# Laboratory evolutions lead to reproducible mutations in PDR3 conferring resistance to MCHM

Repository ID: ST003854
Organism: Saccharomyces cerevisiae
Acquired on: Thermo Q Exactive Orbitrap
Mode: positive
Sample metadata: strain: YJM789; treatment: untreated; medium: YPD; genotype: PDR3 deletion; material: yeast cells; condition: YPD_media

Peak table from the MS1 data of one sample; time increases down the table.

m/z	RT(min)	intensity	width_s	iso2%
399.309	0.12	7.0e4	6	-
427.303	0.12	6.0e4	6	-
541.279	0.12	5.8e4	6	-
369.429	0.12	5.2e4	6	-
80.994	0.14	1.2e5	5	-
274.874	0.14	7.2e4	7	-
708.512	0.17	8.8e5	3	-
680.480	0.17	3.2e5	3	-
663.454	0.17	2.1e5	2	-
364.270	0.17	1.2e5	4	-
296.243	0.18	1.6e6	2	-
210.170	0.18	1.4e6	2	-
338.342	0.18	8.7e5	2	-
193.143	0.18	6.3e5	4	-
398.241	0.18	4.3e5	5	-
228.196	0.18	4.0e5	3	-
226.180	0.18	3.7e5	5	-
389.251	0.18	2.3e5	2	-
224.186	0.18	1.9e5	3	-
274.165	0.18	1.2e5	6	-
415.212	0.20	2.0e6	3	-
298.223	0.20	1.3e6	2	-
437.194	0.20	9.6e5	3	-
137.108	0.20	7.5e5	2	-
326.254	0.20	5.6e5	3	-
384.296	0.20	4.8e5	3	-
453.168	0.20	4.7e5	4	-
310.223	0.20	4.3e5	4	-
279.093	0.20	3.6e5	2	-
298.186	0.20	3.1e5	4	-
368.265	0.20	2.8e5	6	-
89.060	0.20	2.2e5	3	-
166.087	0.21	1.3e6	2	-
270.191	0.21	1.3e6	3	-
240.144	0.21	1.1e6	3	-
328.233	0.21	8.4e5	4	-
123.092	0.21	7.6e5	3	-
212.149	0.21	5.4e5	5	-
349.184	0.21	4.8e5	4	-
372.259	0.21	4.1e5	3	-
244.191	0.21	2.9e5	5	-
136.076	0.21	1.7e5	3	-
215.049	0.22	2.4e6	2	-
195.123	0.22	2.3e6	5	-
131.534	0.22	2.3e6	5	-
169.097	0.22	2.2e6	3	-
245.096	0.22	2.0e6	6	-
132.066	0.22	1.9e6	4	-
344.228	0.22	1.8e6	4	-
300.202	0.22	1.7e6	4	-
239.149	0.22	1.6e6	5	-
256.176	0.22	1.4e6	5	-
388.254	0.22	1.3e6	4	-
110.021	0.22	1.3e6	3	-
125.071	0.22	1.0e6	4	-
432.281	0.22	9.9e5	5	-
244.138	0.22	8.0e5	3	-
132.531	0.22	7.7e5	4	-
161.092	0.22	6.2e5	3	-
156.066	0.22	6.2e5	2	-
305.158	0.22	5.7e5	5	-
174.077	0.22	5.2e5	2	-
148.061	0.22	5.2e5	13	-
146.118	0.22	4.8e5	5	-
197.092	0.22	4.7e5	2	-
261.145	0.22	4.7e5	2	-
229.064	0.22	4.6e5	2	-
90.056	0.22	4.6e5	12	-
204.123	0.22	4.4e5	3	-
283.175	0.22	4.1e5	6	-
129.103	0.22	4.0e5	5	-
316.130	0.22	4.0e5	2	-
225.087	0.22	3.6e5	2	-
340.187	0.22	3.3e5	2	-
114.055	0.22	2.8e5	3	-
134.045	0.22	2.4e5	12	-
128.071	0.22	2.4e5	2	-
91.006	0.22	2.3e5	6	-
173.202	0.22	2.2e5	6	-
130.065	0.22	1.5e5	7	-
151.097	0.24	1.1e5	6	-
494.296	0.25	1.1e5	22	-
165.066	0.26	2.0e5	3	-
546.401	0.26	1.7e5	29	-
450.379	0.26	8.7e4	14	-
416.264	0.26	8.1e4	12	-
199.108	0.28	1.1e6	5	-
104.071	0.28	3.6e5	3	-
188.074	0.28	3.2e5	3	-
162.066	0.28	2.5e5	3	-
125.037	0.28	1.3e5	3	-
570.457	0.28	7.8e4	5	-
196.108	0.29	1.3e6	3	-
183.113	0.29	3.7e5	5	-
143.082	0.29	3.6e5	5	-
137.071	0.29	3.2e5	3	-
127.087	0.29	2.1e5	6	-
229.119	0.30	1.3e6	7	-
173.129	0.30	1.3e6	5	-
242.100	0.30	3.4e5	5	-
201.033	0.30	2.3e5	5	-
397.184	0.30	1.6e5	7	-
336.117	0.30	1.4e5	3	-
341.158	0.30	1.3e5	7	-
272.259	0.30	1.3e5	14	-
201.124	0.30	1.3e5	6	-
399.200	0.30	1.1e5	6	-
383.204	0.30	1.1e5	23	-
383.168	0.30	9.5e4	6	-
126.103	0.30	8.0e4	15	-
117.139	0.30	6.9e4	6	-
550.629	0.32	2.3e6	3	-
84.045	0.32	7.7e5	6	-
437.194	0.32	7.1e5	7	-
239.100	0.32	6.5e5	6	-
211.108	0.32	6.0e5	6	-
579.387	0.32	3.2e5	7	-
522.598	0.32	2.8e5	2	-
176.038	0.32	2.7e5	14	-
174.014	0.32	2.5e5	6	-
113.035	0.32	2.4e5	3	-
159.113	0.32	2.3e5	5	-
261.091	0.32	2.1e5	8	-
711.393	0.32	2.1e5	26	-
138.078	0.32	1.9e5	14	-
328.321	0.32	1.8e5	18	-
120.066	0.32	1.8e5	10	-
443.226	0.32	1.7e5	7	-
385.184	0.32	1.6e5	7	-
441.210	0.32	1.5e5	6	-
569.382	0.32	1.5e5	6	-
247.075	0.32	1.4e5	6	-
131.047	0.32	1.4e5	3	-
403.194	0.32	1.4e5	6	-
245.059	0.32	1.3e5	7	-
357.152	0.32	1.3e5	4	-
237.085	0.32	1.2e5	5	-
353.157	0.32	1.1e5	4	-
127.051	0.32	1.0e5	11	-
427.194	0.32	9.8e4	6	-
270.316	0.32	9.8e4	14	-
116.082	0.32	9.6e4	8	-
518.259	0.32	8.8e4	6	-
406.280	0.32	8.6e4	18	-
182.082	0.32	7.8e4	9	-
144.066	0.33	1.5e6	6	-
525.304	0.33	3.9e5	10	-
372.347	0.33	3.4e5	17	-
205.962	0.33	3.3e5	5	-
523.325	0.33	3.1e5	8	-
189.988	0.33	2.8e5	5	-
471.221	0.33	2.3e5	9	-
459.220	0.33	1.7e5	6	-
300.290	0.33	1.6e5	18	-
455.226	0.33	1.4e5	7	-
453.210	0.33	1.3e5	14	-
413.178	0.33	1.2e5	6	-
190.958	0.33	1.2e5	35	-
336.154	0.33	1.2e5	6	-
581.257	0.33	1.1e5	6	-
401.179	0.33	9.7e4	3	-
387.199	0.33	9.3e4	6	-
244.227	0.33	8.1e4	7	-
402.249	0.33	8.0e4	21	-
270.145	0.33	7.9e4	5	-
340.148	0.33	7.8e4	4	-
280.137	0.35	1.1e6	4	-
368.425	0.35	6.4e5	5	-
190.071	0.35	5.6e5	8	-
170.093	0.35	5.0e5	4	-
102.056	0.35	2.7e5	6	-
267.078	0.35	2.6e5	7	-
283.127	0.35	2.0e5	6	-
397.220	0.35	1.5e5	8	-
322.138	0.35	1.5e5	7	-
258.078	0.35	1.5e5	6	-
362.169	0.35	1.5e5	5	-
345.152	0.35	1.4e5	6	-
415.194	0.35	1.4e5	10	-
187.108	0.35	1.3e5	4	-
285.335	0.35	1.3e5	67	-
499.252	0.35	1.3e5	6	-
381.189	0.35	1.3e5	24	-
211.069	0.35	1.2e5	3	-
246.243	0.35	1.1e5	18	-
395.168	0.35	1.1e5	7	-
275.278	0.35	1.0e5	13	-
411.199	0.35	1.0e5	6	-
419.190	0.35	9.1e4	6	-
466.410	0.35	8.5e4	7	-
185.092	0.36	1.8e6	4	-
162.076	0.36	9.6e5	6	-
228.135	0.36	9.6e5	6	-
133.061	0.36	3.2e5	6	-
157.097	0.36	3.0e5	4	-
212.090	0.36	2.6e5	12	-
340.187	0.36	2.6e5	6	-
262.119	0.36	2.1e5	6	-
215.103	0.36	1.9e5	6	-
230.122	0.36	1.7e5	8	-
